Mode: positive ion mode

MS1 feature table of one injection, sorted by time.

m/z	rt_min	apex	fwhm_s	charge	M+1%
509.487	15.25	3.6e1	4	-	-
158.968	15.25	2.6e1	5	-	-
529.257	15.25	2.4e1	7	-	-
100.012	15.25	7.0e1	40	-	-
560.520	15.25	6.4e1	4	-	-
145.955	15.25	6.0e1	4	-	-
498.507	15.25	5.3e1	10	-	-
572.507	15.25	4.1e1	5	-	-
464.423	15.25	1.8e1	4	-	-
496.488	15.26	6.8e1	16	-	-
591.561	15.26	4.3e1	8	-	-
313.272	15.26	3.9e1	5	-	-
593.569	15.26	3.7e1	7	-	-
553.551	15.26	3.6e1	6	-	-
676.675	15.26	3.6e1	6	-	-
468.455	15.26	3.3e1	4	-	-
114.016	15.26	2.6e1	14	-	-
597.617	15.26	2.3e1	3	-	-
103.958	15.26	1.6e1	6	-	-
578.182	15.26	1.3e1	5	-	-
580.580	15.27	6.7e1	5	-	-
565.557	15.27	3.9e1	5	-	-
518.465	15.27	3.9e1	8	-	-
110.019	15.27	3.8e1	5	-	-
542.562	15.27	3.3e1	7	-	-
504.450	15.27	3.1e1	8	-	-
639.652	15.27	2.9e1	3	-	-
651.670	15.27	2.5e1	10	-	-
113.966	15.27	2.4e1	5	-	-
659.641	15.27	2.3e1	11	-	-
495.469	15.27	2.3e1	4	-	-
684.633	15.27	2.2e1	4	-	-
540.550	15.28	7.4e1	9	-	-
638.656	15.28	4.8e1	5	-	-
644.609	15.28	4.1e1	17	1	63
183.962	15.28	2.0e1	11	-	-
167.985	15.28	2.0e1	6	-	-
636.641	15.29	6.2e1	10	-	-
596.602	15.29	5.6e1	7	-	-
506.471	15.29	5.3e1	22	-	-
567.568	15.29	4.5e1	4	-	-
508.276	15.29	3.6e1	27	-	-
561.521	15.29	3.3e1	10	-	-
284.917	15.29	2.7e1	5	-	-
226.951	15.29	1.5e1	6	-	-
186.982	15.30	6.3e1	19	-	-
471.335	15.30	5.3e1	3	-	-
492.456	15.30	4.4e1	13	-	-
650.663	15.30	3.9e1	4	-	-
589.544	15.30	3.7e1	4	-	-
454.442	15.30	2.5e1	16	-	-
704.689	15.30	2.4e1	4	-	-
508.264	15.30	2.4e1	6	-	-
245.878	15.30	2.3e1	4	-	-
680.706	15.30	2.0e1	3	-	-
592.574	15.31	7.2e1	10	-	-
568.585	15.31	6.1e1	7	-	-
551.535	15.31	5.6e1	14	-	-
465.261	15.31	5.0e1	3	-	-
498.499	15.31	4.7e1	4	-	-
611.628	15.31	2.9e1	5	-	-
708.716	15.31	1.8e1	5	-	-
528.251	15.31	1.7e1	4	-	-
593.282	15.31	6.6e1	4	1	48
577.559	15.31	4.7e1	6	-	-
614.576	15.31	3.9e1	5	-	-
468.461	15.31	3.1e1	5	-	-
519.465	15.31	2.5e1	4	-	-
583.612	15.31	2.3e1	5	-	-
100.960	15.31	1.8e1	5	-	-
558.507	15.32	4.6e1	3	-	-
688.675	15.32	3.3e1	5	-	-
527.539	15.32	2.8e1	7	-	-
647.635	15.32	2.5e1	8	-	-
615.560	15.32	2.3e1	5	-	-
156.993	15.32	1.9e1	12	-	-
440.430	15.32	1.7e1	7	-	-
593.271	15.33	6.0e1	6	1	53
618.595	15.33	5.9e1	16	-	-
630.593	15.33	4.4e1	12	-	-
593.581	15.33	4.3e1	3	-	-
509.493	15.33	3.6e1	8	-	-
453.785	15.33	3.3e1	14	-	-
245.888	15.33	2.4e1	4	-	-
224.991	15.33	1.9e1	5	-	-
719.729	15.33	1.5e1	5	-	-
512.515	15.34	6.1e1	24	-	-
165.990	15.34	4.8e1	8	-	-
581.571	15.34	3.2e1	3	-	-
686.661	15.34	3.2e1	2	-	-
529.242	15.34	2.8e1	7	-	-
514.532	15.34	2.6e1	5	1	38
500.512	15.34	2.4e1	5	-	-
499.504	15.34	2.0e1	5	-	-
427.301	15.35	6.2e1	10	1	26
644.607	15.35	5.2e1	4	-	-
652.669	15.35	4.8e1	4	-	-
506.250	15.35	4.6e1	11	-	-
313.266	15.35	4.2e1	6	-	-
561.519	15.35	3.7e1	11	-	-
124.964	15.35	1.8e1	5	-	-
167.988	15.35	1.8e1	8	-	-
448.253	15.35	1.4e1	3	-	-
115.966	15.36	5.6e1	23	-	-
640.613	15.36	3.9e1	5	-	-
146.982	15.36	3.8e1	13	-	-
541.555	15.36	2.8e1	4	-	-
531.462	15.36	2.6e1	6	-	-
100.956	15.36	2.2e1	5	-	-
565.550	15.36	4.4e1	4	-	-
527.240	15.36	4.4e1	5	-	-
533.490	15.36	3.1e1	14	-	-
530.466	15.36	2.7e1	8	-	-
699.656	15.36	1.8e1	4	-	-
520.488	15.37	6.4e1	9	-	-
549.521	15.37	5.1e1	30	-	-
547.503	15.37	2.9e1	6	-	-
656.610	15.37	2.7e1	8	-	-
662.657	15.38	5.1e1	4	-	-
621.613	15.38	4.6e1	13	-	-
465.267	15.38	4.5e1	8	1	34
612.624	15.38	2.2e1	5	-	-
481.455	15.38	1.9e1	4	-	-
178.991	15.38	1.6e1	8	-	-
619.590	15.39	4.9e1	6	-	-
617.581	15.39	3.6e1	10	-	-
492.456	15.39	3.5e1	4	-	-
507.468	15.39	2.1e1	11	-	-
560.521	15.40	6.8e1	7	-	-
482.472	15.40	5.1e1	12	-	-
470.475	15.40	3.4e1	4	-	-
583.590	15.40	3.2e1	4	-	-
686.668	15.40	2.9e1	4	-	-
573.520	15.40	2.2e1	6	-	-
724.679	15.40	1.8e1	3	-	-
138.981	15.41	3.5e1	10	-	-
700.676	15.41	2.5e1	3	-	-
601.547	15.41	2.4e1	7	-	-
137.966	15.41	2.1e1	5	-	-
545.494	15.41	1.9e1	4	-	-
567.560	15.42	5.3e1	4	-	-
500.519	15.42	2.6e1	3	-	-
539.194	15.42	2.3e1	3	-	-
682.625	15.42	2.1e1	7	-	-
603.553	15.42	4.4e1	4	-	-
595.607	15.42	3.8e1	4	-	-
589.543	15.42	3.6e1	5	-	-
448.259	15.42	1.5e1	3	-	-
311.256	15.42	1.4e1	3	-	-
620.605	15.43	7.5e1	6	-	-
144.983	15.43	6.7e1	29	-	-
628.588	15.43	4.7e1	5	-	-
523.512	15.43	3.7e1	4	-	-
649.646	15.43	3.5e1	4	-	-
497.498	15.43	2.6e1	3	-	-
718.709	15.43	2.5e1	4	-	-
508.485	15.44	7.7e1	25	-	-
520.489	15.44	6.5e1	10	-	-
494.469	15.44	5.6e1	8	-	-
142.993	15.44	3.6e1	8	-	-
704.693	15.44	3.2e1	5	-	-
495.476	15.44	3.0e1	4	-	-
639.632	15.44	2.8e1	5	-	-
478.436	15.44	2.5e1	6	-	-
572.528	15.45	5.7e1	6	-	-
383.280	15.45	5.5e1	5	-	-
527.238	15.45	3.6e1	9	-	-
688.674	15.45	3.4e1	4	-	-
466.442	15.45	3.1e1	7	1	39
369.291	15.45	2.7e1	11	-	-
103.962	15.45	1.9e1	5	-	-
557.478	15.45	1.5e1	5	-	-
553.551	15.46	5.3e1	4	-	-
644.618	15.46	4.7e1	6	-	-
521.491	15.46	3.9e1	13	-	-
504.463	15.46	3.0e1	6	-	-
673.665	15.46	2.8e1	5	-	-
728.697	15.46	1.5e1	8	-	-
440.421	15.46	1.3e1	4	-	-
560.515	15.47	6.9e1	6	-	-
595.599	15.47	3.9e1	3	-	-
101.508	15.47	3.7e1	13	-	-
471.320	15.47	1.8e1	7	-	-
517.451	15.47	1.4e1	6	-	-
546.508	15.47	6.3e1	7	-	-
496.481	15.47	6.3e1	8	-	-
539.532	15.47	6.1e1	12	-	-
484.486	15.47	5.1e1	15	-	-
676.679	15.47	4.8e1	4	-	-
575.536	15.47	4.2e1	6	-	-
637.635	15.47	4.1e1	4	-	-
558.503	15.47	3.9e1	7	-	-
470.473	15.47	3.1e1	5	-	-
677.665	15.47	2.9e1	8	-	-
629.585	15.47	2.6e1	3	-	-
100.959	15.47	2.2e1	9	-	-
494.818	15.47	1.8e1	5	-	-
523.503	15.48	4.5e1	14	-	-
547.508	15.48	3.9e1	5	-	-
661.639	15.48	3.2e1	15	-	-
